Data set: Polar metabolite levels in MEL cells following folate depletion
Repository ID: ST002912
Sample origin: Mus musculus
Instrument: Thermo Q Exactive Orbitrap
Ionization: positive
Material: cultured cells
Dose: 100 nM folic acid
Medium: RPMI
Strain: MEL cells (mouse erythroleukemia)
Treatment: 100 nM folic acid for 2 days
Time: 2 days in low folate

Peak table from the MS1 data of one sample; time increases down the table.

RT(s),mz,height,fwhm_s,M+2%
149,691.545,1.1e5,10,-
149,703.545,9.9e4,9,-
149,142.123,9.7e4,17,-
149,254.175,8.9e4,4,-
150,160.076,5.4e5,12,-
150,182.092,2.0e5,15,-
150,680.479,1.7e5,159,-
150,246.206,1.1e5,13,-
150,286.212,1.0e5,7,-
150,838.557,1.0e5,10,-
150,211.180,9.4e4,13,-
150,310.310,8.9e4,7,-
150,371.326,7.1e4,12,-
152,181.026,7.9e5,12,-
152,186.058,4.0e5,31,-
152,198.052,3.8e5,12,-
152,172.097,3.3e5,13,-
152,90.091,1.3e5,22,-
152,344.243,7.4e4,13,-
152,272.294,1.0e5,38,-
153,226.083,6.5e5,12,-
153,339.264,2.4e5,226,-
153,409.183,1.5e5,192,-
153,155.107,9.2e4,20,-
153,139.050,8.7e4,10,-
153,257.152,7.5e4,3,-
153,305.171,7.3e4,4,-
155,259.237,1.5e5,10,-
155,787.663,1.1e5,19,-
155,270.315,7.2e4,4,-
155,810.526,7.2e4,6,-
156,199.086,1.8e5,13,-
156,138.091,1.3e5,15,-
156,126.102,9.5e4,15,-
158,254.159,1.3e5,16,-
158,705.582,1.0e5,9,-
158,748.524,9.9e4,7,-
158,185.201,8.4e4,6,-
159,89.060,5.4e5,15,-
159,169.076,4.6e5,15,-
159,204.069,3.8e5,29,-
159,353.120,3.2e5,251,-
159,100.076,3.0e5,38,-
159,133.086,2.8e5,13,-
159,114.111,2.1e5,229,-
159,346.310,1.7e5,17,-
159,159.082,1.6e5,12,-
159,312.326,1.6e5,46,-
159,305.303,1.5e5,36,-
159,334.295,1.2e5,28,-
159,112.095,1.0e5,29,-
159,91.743,1.0e5,17,-
159,211.200,9.5e4,7,-
159,240.143,9.4e4,7,-
159,253.128,9.3e4,4,-
159,156.138,8.4e4,16,-
159,180.102,8.3e4,7,-
159,421.335,8.2e4,4,-
159,254.175,8.1e4,9,-
159,163.133,7.6e4,7,-
159,358.222,7.2e4,7,-
159,127.050,7.2e4,6,-
160,73.076,3.2e5,7,-
160,112.087,3.2e5,6,-
160,173.078,2.7e5,13,-
160,125.082,2.0e5,16,-
160,214.253,1.2e5,25,-
160,127.086,1.1e5,25,-
160,245.222,8.7e4,9,-
160,274.131,8.7e4,12,-
160,816.640,8.1e4,6,-
162,110.024,2.3e5,17,-
162,646.612,8.4e4,9,-
162,252.121,7.0e4,4,-
163,759.605,8.4e4,12,-
163,389.239,8.4e4,4,-
163,258.170,8.0e4,28,-
163,838.557,7.9e4,10,-
163,253.191,7.4e4,16,-
163,414.224,6.9e4,7,-
165,274.257,1.0e5,73,-
165,794.566,9.0e4,6,-
165,904.588,8.8e4,6,-
165,356.066,8.6e4,7,-
165,355.116,8.5e4,6,-
165,798.538,7.7e4,6,-
166,131.081,6.3e5,13,-
166,304.299,6.0e5,46,-
166,252.127,5.9e5,20,-
166,296.098,4.5e5,17,-
166,162.058,4.3e5,25,-
166,85.076,2.6e5,16,-
166,223.092,2.3e5,20,-
166,136.062,1.7e5,26,-
166,309.086,1.6e5,24,-
166,145.097,1.3e5,16,-
166,740.556,1.2e5,20,-
166,140.082,9.9e4,10,-
166,181.108,8.1e4,6,-
168,74.060,2.3e5,15,-
